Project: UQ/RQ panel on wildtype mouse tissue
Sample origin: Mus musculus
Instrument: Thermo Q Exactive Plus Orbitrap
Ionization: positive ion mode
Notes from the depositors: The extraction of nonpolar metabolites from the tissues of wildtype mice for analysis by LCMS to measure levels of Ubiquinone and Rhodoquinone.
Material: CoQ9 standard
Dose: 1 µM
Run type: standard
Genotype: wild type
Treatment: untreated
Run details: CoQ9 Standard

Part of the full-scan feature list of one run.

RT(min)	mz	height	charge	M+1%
8.65	651.449	2.2e4	-	-
8.65	693.472	2.2e4	-	-
8.65	971.740	2.0e4	-	-
8.65	788.896	2.0e4	-	-
8.65	781.588	2.0e4	-	-
8.65	751.528	1.9e4	-	-
8.65	776.570	1.8e4	-	-
8.65	648.473	1.8e4	-	-
8.65	890.790	1.8e4	-	-
8.65	964.731	1.7e4	-	-
8.65	958.716	1.7e4	-	-
8.65	699.409	1.7e4	-	-
8.65	761.576	1.7e4	-	-
8.65	730.421	1.5e4	-	-
8.65	633.453	1.5e4	-	-
8.66	837.606	3.5e4	1	72
8.66	843.720	2.4e4	-	-
8.66	631.562	2.0e4	-	-
8.66	800.592	1.8e4	-	-
8.66	815.624	2.2e4	-	-
8.66	835.585	3.4e4	-	-
8.66	930.679	2.8e4	-	-
8.66	677.471	2.7e4	-	-
8.66	957.708	2.6e4	-	-
8.66	649.454	2.5e4	-	-
8.66	793.580	2.4e4	-	-
8.66	948.690	2.3e4	-	-
8.66	831.624	2.1e4	-	-
8.66	656.508	1.9e4	-	-
8.66	675.505	1.9e4	-	-
8.66	789.598	1.9e4	-	-
8.66	631.471	1.7e4	-	-
8.66	966.741	1.7e4	-	-
8.66	846.612	1.6e4	-	-
8.66	853.719	1.5e4	1	63
8.66	772.602	1.5e4	-	-
8.66	960.726	1.5e4	-	-
8.66	635.459	2.0e4	-	-
8.67	825.585	3.2e4	-	-
8.67	783.588	2.9e4	1	66
8.67	961.705	2.7e4	-	-
8.67	755.575	2.2e4	-	-
8.67	732.551	2.1e4	-	-
8.67	874.782	2.0e4	-	-
8.67	847.622	2.0e4	-	-
8.67	877.645	1.9e4	-	-
8.67	833.602	1.7e4	-	-
8.67	962.732	1.6e4	-	-
8.67	810.569	1.5e4	-	-
8.67	781.595	1.7e4	1	72
8.68	963.725	2.9e4	-	-
8.68	942.714	2.7e4	-	-
8.68	959.708	2.6e4	-	-
8.68	878.745	1.8e4	-	-
8.68	880.754	1.7e4	-	-
8.68	880.647	2.8e4	-	-
8.68	639.416	2.6e4	-	-
8.68	819.594	2.4e4	-	-
8.68	659.529	2.0e4	-	-
8.69	827.608	2.7e4	-	-
8.69	755.572	1.7e4	-	-
8.69	640.591	2.2e4	-	-
8.69	947.700	3.3e4	-	-
8.69	772.619	1.7e4	-	-
8.69	723.500	1.6e4	1	50
8.70	776.580	1.8e4	-	-
8.70	791.560	1.6e4	-	-
8.70	699.394	1.6e4	-	-
8.70	605.419	3.1e4	-	-
8.70	783.599	3.0e4	-	-
8.70	827.597	3.0e4	-	-
8.70	856.655	2.9e4	-	-
8.70	967.711	2.8e4	-	-
8.70	829.614	2.7e4	-	-
8.70	809.582	2.5e4	-	-
8.70	760.575	2.3e4	-	-
8.70	853.601	2.3e4	-	-
8.70	812.613	2.3e4	-	-
8.70	955.722	2.3e4	-	-
8.70	930.679	2.3e4	-	-
8.70	687.440	2.2e4	-	-
8.70	803.597	2.1e4	-	-
8.70	642.369	2.0e4	-	-
8.70	645.454	2.0e4	1	52
8.70	836.596	1.9e4	-	-
8.70	816.633	1.7e4	-	-
8.70	849.605	1.7e4	-	-
8.70	817.587	1.7e4	-	-
8.70	766.764	1.7e4	-	-
8.70	650.446	1.6e4	-	-
8.70	659.513	1.6e4	-	-
8.70	777.567	1.5e4	-	-
8.70	977.710	1.5e4	-	-
8.70	901.663	2.9e4	-	-
8.70	703.401	2.7e4	-	-
8.70	946.717	2.4e4	-	-
8.70	729.406	2.2e4	-	-
8.70	962.721	1.7e4	-	-
8.70	814.628	2.0e4	-	-
8.71	948.685	1.9e4	-	-
8.72	904.662	1.7e4	-	-
8.72	731.537	1.6e4	1	75
8.72	840.667	2.3e4	-	-
8.72	837.611	2.2e4	-	-
8.72	644.503	2.7e4	-	-
8.72	614.485	1.9e4	-	-
8.72	750.528	1.7e4	-	-
8.73	660.497	1.6e4	-	-
8.73	809.577	2.4e4	-	-
8.73	786.598	1.9e4	-	-
8.73	954.724	1.8e4	-	-
8.73	829.615	1.7e4	-	-
8.73	973.743	1.6e4	-	-
8.73	800.588	1.6e4	-	-
8.73	878.729	1.5e4	-	-
8.74	888.785	2.4e4	-	-
8.74	759.560	2.0e4	-	-
8.74	829.627	1.9e4	-	-
8.74	904.678	1.8e4	-	-
8.74	847.639	1.5e4	1	61
8.74	755.566	1.5e4	-	-
8.75	890.658	3.5e4	-	-
8.75	827.613	3.2e4	-	-
8.75	673.482	2.6e4	1	55
8.75	783.610	2.5e4	-	-
8.75	843.722	2.5e4	-	-
8.75	930.671	2.3e4	-	-
8.75	859.688	2.3e4	-	-
8.75	853.619	2.2e4	-	-
8.75	786.586	2.1e4	-	-
8.75	833.600	1.8e4	-	-
8.75	807.578	1.7e4	-	-
8.75	971.733	1.7e4	-	-
8.75	675.491	1.5e4	-	-
8.75	859.672	2.6e4	-	-
8.75	942.716	2.6e4	-	-
8.75	901.689	2.5e4	-	-
8.75	877.746	2.3e4	1	66
8.75	838.620	1.8e4	-	-
8.76	952.719	2.8e4	-	-
8.76	788.590	2.2e4	-	-
8.76	648.472	1.7e4	-	-
8.76	877.629	1.7e4	-	-
8.76	964.719	1.6e4	-	-
8.76	759.566	2.3e4	-	-
8.76	621.435	3.5e4	1	39
8.76	819.599	3.3e4	1	42
8.76	837.602	3.1e4	-	-
8.76	605.417	2.9e4	-	-
8.76	793.573	2.8e4	-	-
8.76	864.643	2.7e4	-	-
8.76	769.600	2.5e4	-	-
8.76	729.406	2.4e4	-	-
8.76	961.715	2.4e4	-	-
8.76	771.605	2.4e4	-	-
8.76	821.612	2.3e4	-	-
8.76	800.578	2.1e4	-	-
8.76	732.548	2.0e4	-	-
8.76	767.539	2.0e4	-	-
8.76	853.722	2.0e4	1	53
8.76	828.611	2.0e4	-	-
8.76	645.447	1.8e4	-	-
8.76	900.691	1.7e4	-	-
8.76	847.625	1.7e4	-	-
8.76	747.549	1.6e4	-	-
8.76	968.716	1.6e4	-	-
8.76	972.735	1.6e4	-	-
8.76	730.556	1.5e4	-	-
8.77	825.597	2.1e4	-	-
8.77	874.782	1.6e4	-	-
8.77	902.728	1.9e4	-	-
8.77	810.561	1.5e4	-	-
8.78	947.701	3.4e4	-	-
8.78	774.579	2.6e4	-	-
8.78	788.595	2.4e4	-	-
8.78	874.802	2.1e4	-	-
8.78	838.620	1.9e4	-	-
8.78	973.733	1.9e4	-	-
8.78	757.586	1.7e4	-	-
8.78	851.605	1.6e4	-	-
8.78	672.534	1.9e4	-	-
8.78	750.524	1.6e4	-	-
8.78	861.631	1.5e4	-	-
8.78	880.653	2.6e4	-	-
8.78	843.720	2.0e4	-	-
8.78	792.582	1.7e4	-	-
8.78	753.504	1.5e4	-	-
8.79	948.682	1.9e4	-	-
8.79	864.647	1.8e4	-	-
8.79	723.510	2.0e4	-	-
8.80	759.570	1.9e4	-	-
8.80	729.407	1.8e4	-	-
8.80	733.544	1.5e4	-	-
8.81	792.596	1.5e4	-	-
8.81	829.619	2.1e4	-	-
8.81	781.600	1.9e4	-	-
8.81	971.730	1.8e4	-	-
8.81	648.478	1.8e4	-	-
8.81	836.601	1.6e4	-	-
8.81	659.515	1.6e4	-	-
